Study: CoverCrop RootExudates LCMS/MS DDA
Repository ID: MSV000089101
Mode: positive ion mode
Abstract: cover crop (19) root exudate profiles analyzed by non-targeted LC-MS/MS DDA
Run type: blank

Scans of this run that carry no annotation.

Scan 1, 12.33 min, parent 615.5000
strong (>30%): 278.1869 481.3361
medium (5-30%): 559.4390 531.4282 415.2855 569.3678 557.2454 332.0083 551.3739 603.6349 185.0873 399.1989 574.3610 579.3942 193.1196 393.0951 533.2368 531.4072 278.1711 211.0891 553.4606 575.3661 89.0613 515.3608 556.5102 91.0595 147.1048 416.2524 532.9626 553.4170 553.5099

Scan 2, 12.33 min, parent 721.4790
strong (>30%): 721.4719
medium (5-30%): 604.5428 549.8221 602.4406 281.1173 619.4066 699.1104 583.3565 706.4180 327.0917 423.2322 450.3347 181.0861 238.1113 548.3785 163.0765 304.2479 531.4561
weak (<5%): 444.3793 658.3574 351.2537 526.3117 231.0563 301.1317 442.7196 451.2610 491.4096 575.2838 662.1435 680.9689 609.2348 312.2834 681.4278

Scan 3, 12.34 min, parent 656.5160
strong (>30%): 133.0873 177.1137 89.0588 639.5084
medium (5-30%): 313.3128 357.3401 97.1020 415.2533 221.1411 640.5146 117.0875 640.4951 89.0676 265.1730 357.3224 595.4689 358.3427 416.2627 588.4606 225.2652 161.1181 314.3074 622.5182 314.3317
weak (<5%): 445.3733 617.3655 615.3716 117.1012 134.0935 269.2851 85.1010 431.3531 111.1230 352.9211 358.2552 469.3864

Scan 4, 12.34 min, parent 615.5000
strong (>30%): 154.1203 343.8095 583.3907 141.0966 89.0613 596.5405 390.4180 361.2481 278.1749
medium (5-30%): 397.2138 556.4284 101.0541 366.9883 377.2556 234.0161 243.1282 580.3873 445.3652 511.7180 199.1705 314.1641 135.0883 606.3701 208.2061 430.3389 485.4047 553.4688 555.4730 572.3358 576.4090 221.1404 278.1935 323.1617 379.3383 443.8080 597.4520

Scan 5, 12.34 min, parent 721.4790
strong (>30%): 721.4887
medium (5-30%): 279.2049 344.2306
weak (<5%): 580.5293 695.5403 289.2192 265.1516 279.1556 565.3282 411.1900 663.4150 671.6883 372.8951 613.4147 367.9434 370.2088 446.0901 661.5121 263.1869 443.3908 549.6753 580.5179 640.4057 662.4348 687.4179 302.9514 308.2710 612.1948 171.1190 260.2419 591.2878 595.2985 680.4056 691.3970 693.4302 281.2047

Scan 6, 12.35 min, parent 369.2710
strong (>30%): 159.1287 240.0998 179.1111 175.0697 125.1007 163.0721 175.1534 352.2211 287.1595 297.2320 206.1247 211.0653 224.1268 227.0813 239.0960 257.0510 301.1010 351.1641 130.0575 271.1003 299.2471 81.0805 135.0765 149.0571 189.0869 194.0652 263.0767 309.1673

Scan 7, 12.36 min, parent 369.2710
strong (>30%): 235.1378 151.0736 149.0934 277.1853 179.1174 191.1387 249.1436 255.0226 240.0972 151.1045 169.1082 219.1815 240.0481 167.0611 222.8054 189.1388 235.1630 328.0799 133.0990 96.9205 165.0849 187.1117 193.0795 197.0431 287.1029 117.0468 182.1307 295.1591 150.0429 269.1959 323.1752 324.3312 327.9471

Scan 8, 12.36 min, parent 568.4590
strong (>30%): 133.0862 177.1158 89.0597
medium (5-30%): 97.1056 327.2032 85.1010 141.1624 83.0917 313.3055 113.1371 221.1410 511.3863 135.1030 291.1948 255.2401 153.1640 198.1939 349.0271 328.2081 357.3372 225.2633 152.1147 321.0108 516.9808 111.1149 117.0968 503.7440 552.4113 219.1308 550.0248 550.4501 550.4769 568.4544 127.1427 225.2549 313.3264

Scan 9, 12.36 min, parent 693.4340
strong (>30%): 613.4909 301.1861 505.3532 581.9165 173.1213 311.3180 653.3447 137.0889 526.2915 654.0718 547.5129 580.1241 387.2984 413.1858 491.3365 511.8870 673.5554 681.1853 500.1931 595.4633 153.0518 243.2094 344.1878 175.1301 211.0847 386.0905 560.8409
medium (5-30%): 100.1107 245.0411 659.3909 291.8585 552.5003

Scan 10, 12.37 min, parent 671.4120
strong (>30%): 518.9863 653.4609 304.1294 131.1078 457.3459 613.9293 130.0917 315.2934 483.3877 175.9583 613.4387 312.9690 538.3181 547.5036 143.1065 401.1871
medium (5-30%): 181.0848 217.0832 237.0777 262.1804 324.2463 489.3769 492.4230 654.5176 663.4410 89.0612 159.0850 459.2841 466.7966 631.3721 171.0928 199.1409 257.2511 636.4410 117.0903 475.3408

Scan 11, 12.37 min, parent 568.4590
strong (>30%): 133.0867
medium (5-30%): 89.0598 177.1108 89.0657 551.4476 552.4554 169.2003 117.0943 127.1484 221.1438 327.1983 357.3322 83.0898 445.3999 509.3718 125.1332 178.1208 301.0853 531.4406 239.1508 225.2628 57.0684 180.1838
weak (<5%): 238.1787 467.2410 522.3504 415.2796 327.2081 279.1998 127.0792 92.0770 135.1028 141.1660 195.1231 560.3275 115.0740

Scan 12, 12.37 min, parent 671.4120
strong (>30%): 369.2493 652.4324 525.9159 570.5034 607.3607 373.2150 452.1229 409.0648 491.2772 523.3359 572.2608 312.2918 469.1636 485.3531 486.6624 133.0884 287.1629 279.1465 416.0459 177.1128 459.3374 221.1355 457.3146 504.9486 585.3801 316.2987 517.2593 149.1153 397.2442 399.2477 518.9885 563.3934 607.3126 654.4459

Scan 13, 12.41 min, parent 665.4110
strong (>30%): 519.3664 619.4054 604.4730 598.4178 492.3397 529.3217
medium (5-30%): 602.4079 433.1503 405.2743 472.2961 145.1027 559.3546 137.1019 647.3986 523.1389 493.2420 549.3750 605.4208 615.8145 624.4394 644.8958 259.1982 269.1768 536.3354 426.1545 436.9122 438.4188 520.1864 602.4492 625.3839 649.3760 598.2576 354.3115 359.2251 381.1649 496.3268

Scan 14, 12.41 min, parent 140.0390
strong (>30%): 100.0774 80.9732
medium (5-30%): 98.0601 80.9806 82.0670
weak (<5%): 98.9798 99.0613 65.0391

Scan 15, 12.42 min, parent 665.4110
strong (>30%): 388.1252 607.3780 323.1554 397.2086 519.3574 382.2108 491.3506 328.9670 603.4432 579.3359 232.1731 575.3993 333.6905 381.1610 598.3850 605.4002 261.2623 376.9144 503.4080 505.3336 381.2045 431.1105 519.4191 604.4639 620.4062 624.3979 629.4712 647.4391 245.0888 303.1611 610.7600 237.2142 573.4843

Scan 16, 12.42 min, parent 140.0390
strong (>30%): 100.0745 80.9713
medium (5-30%): 98.9865 100.0819 98.9619 115.0559 58.0311 69.0329
weak (<5%): 57.9352 58.0274 122.0354

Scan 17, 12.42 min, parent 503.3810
strong (>30%): 485.4094 485.3924 415.3998 463.2729 486.4003 415.3812
medium (5-30%): 445.3747 441.4024 463.3174 416.3998 435.2521 442.4134 296.1882 289.2704 347.1762 149.0893 295.1792 476.8364 483.2533 318.3085 486.4211 247.0530 207.1234 292.2324 347.2555 321.2018 436.2678 123.0787 233.0741 237.1073 418.3183 188.1408 416.2823 417.2810 446.3826 457.2581

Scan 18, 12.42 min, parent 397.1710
strong (>30%): 329.2465 271.1025
medium (5-30%): 236.1163 293.1348 136.0482 277.2158 151.0751 229.0874 252.1814 271.2089 291.1691 166.0643 192.1518 83.0500 157.0855 337.2092 309.2057 285.1788 215.1068 340.1681 381.2103 128.0708 294.0589 303.2303 288.1288 289.1148 169.1208 177.1672 263.1243 316.0439 93.0651 121.1006 158.0339 185.1144 229.1119 272.0612

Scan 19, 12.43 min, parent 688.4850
strong (>30%): 397.2221 415.2327 483.3709 653.4655
medium (5-30%): 227.1351 654.4648 688.4863 654.4850 227.1239 355.3035 228.1376 416.2228 631.4902 484.3726 617.4940 625.4908 642.3320 356.3160 133.0855 590.4388 291.1668 398.2310 77.0419 601.4824 227.1103 363.0748 493.3191 239.2430 401.3687 644.3354 155.0656 64.9787 543.3735 241.1371 415.3205 439.3409

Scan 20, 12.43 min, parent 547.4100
strong (>30%): 507.2862 485.4293 507.3477 529.4254 277.1844 507.2597 327.1287 447.3952 447.3783
medium (5-30%): 507.3641 433.3526 293.2492 320.2214 531.2740 457.3485 529.2338 239.0548 460.4227 210.1206 277.1440 335.2831 375.3311 403.1411 512.3639 367.1489 376.3154 506.3845 501.3026 508.2582 536.8524 191.0274 413.1809 461.2909 150.1032 222.1151 291.2397

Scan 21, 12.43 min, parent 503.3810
strong (>30%): 485.3960 415.3985 415.3793
medium (5-30%): 457.3866 463.3111 441.3936 444.3623 443.3434 416.3901 485.4151 463.2810 462.3067 416.4063 83.0864 467.3474 416.2809 436.2584 441.4130 463.1862 193.0746 243.0451 301.1134 486.4062 414.1811 277.1793 375.2166 362.2359 415.2906 417.3879 237.1008 442.3893 486.3879 163.0758 320.2874 416.3026 464.2193

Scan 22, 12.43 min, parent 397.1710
strong (>30%): 270.3238 223.0561 380.2027 357.2067 379.1871 206.0903 256.1433 379.2047 379.2391 256.2752 267.0883 265.1119 271.2755 326.1207 341.2784 123.0890 357.1504 136.0425 95.0910 116.0535 193.0826 253.1053 329.0760 361.2575 362.2483 381.2130 305.1309 370.1103 97.0995 177.0796 217.1883 229.0388 330.1691
medium (5-30%): 222.0633 323.0588 351.1512

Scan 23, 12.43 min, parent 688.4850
strong (>30%): 415.2343 227.1411 653.4637 606.9543 171.1047 483.3693
medium (5-30%): 404.3062 543.3083 132.0420 638.4910 653.4906 404.2202 654.5010 175.0980 295.1580 413.1706 531.4491 262.1794 416.2296 426.2912 281.0636 321.2355 648.9434 496.8604 89.0651 177.1244 629.4420 529.4492 143.1038 391.2707 398.2311 433.1424 469.8994 575.4024 585.3837 197.1171

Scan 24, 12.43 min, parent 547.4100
strong (>30%): 507.2691
medium (5-30%): 489.3823 485.4383 375.3284 459.4134 344.1679 508.2967 369.2964 447.3892 433.3793 529.4417 155.0417 388.2668 448.3818 464.9621 529.4084 486.4343 243.1017 329.2493 333.2835 293.2560 379.3227 507.2398 487.4189 217.1135 129.0938 506.3658 545.0591 230.0770 487.4550 447.3754 245.1010 277.1851
weak (<5%): 473.4106 474.4269 411.1095

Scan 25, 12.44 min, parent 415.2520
strong (>30%): 349.1615 191.0289 271.0619 222.0881 374.2155 398.2037 357.2745 315.2470 237.1169 251.1234 239.1962 370.1766 375.2906 287.1271 346.7515 113.0593 197.0149 273.0803 185.1357 193.0905 247.1732 286.6985 163.0695 165.0928 129.0254 173.0246 249.1884 355.0826 356.2683 400.9890 95.0823 123.1177 135.0868 153.0898 156.0839 281.1086

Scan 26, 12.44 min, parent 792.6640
strong (>30%): 792.6668
medium (5-30%): 142.0965 303.2046
weak (<5%): 608.5761 189.0468 471.1927 219.1102 751.4937 415.2741 180.1091 515.3711 764.4232 665.4184 677.4502 293.1408 443.2752 635.2697 771.4857 551.4961 643.2669 717.4847 460.7599 522.3782 686.4358 119.0861 299.1540 333.1873 367.2059 604.3297 658.6242 735.5544

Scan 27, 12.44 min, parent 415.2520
strong (>30%): 375.2595 335.3091 209.0841 203.0313 373.1795 257.1920 193.0827 193.1173 273.1749 247.1647 374.2177 141.1234 151.0693 191.0336 217.1743 243.1243 107.9605 289.0938 327.1628 156.9388 355.1383 149.0554 249.1449 369.2542 372.1455

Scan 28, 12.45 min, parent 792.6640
strong (>30%): 792.6648
medium (5-30%): 272.1939 736.5021 710.1100 653.4149 763.9208
weak (<5%): 738.5459 734.4963 759.0226 624.3486 363.2829 562.5516 569.1731 552.3560 665.3386 735.4083 210.1516 281.8319 713.2051 95.0467 501.2946 672.4930 691.3899 301.0727 474.4180 528.3223 752.9877 380.3132 435.3018 473.3957 581.8842 701.3339 570.9868

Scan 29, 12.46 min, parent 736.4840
strong (>30%): 736.4924
weak (<5%): 617.0233 489.4497 677.4110 677.4649 656.0106 678.1465 666.3178 197.0826 707.9780 424.1263 365.3346 496.4665 663.3451 341.2932 601.7269 727.4158 390.1226 221.1420 283.2653 349.2638 390.7580 454.0928 632.1046 515.2927 675.4437 223.8831 231.1559 310.2931 367.1732 459.3098 684.5919 695.3402 707.9497

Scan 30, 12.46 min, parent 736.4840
strong (>30%): 736.4907
weak (<5%): 708.0150 373.2490 531.2920 423.9986 679.5381 689.4644 537.5642 406.0884 537.8651 231.2076 301.2821 639.3703 728.7336 336.2903 379.2140 591.9507 621.3550 696.9005 718.9431 707.4432 103.0748 387.3043 467.3382 579.3708 612.2014 724.8031 574.4344 708.4456 405.3731 415.2825 240.7449 444.0048
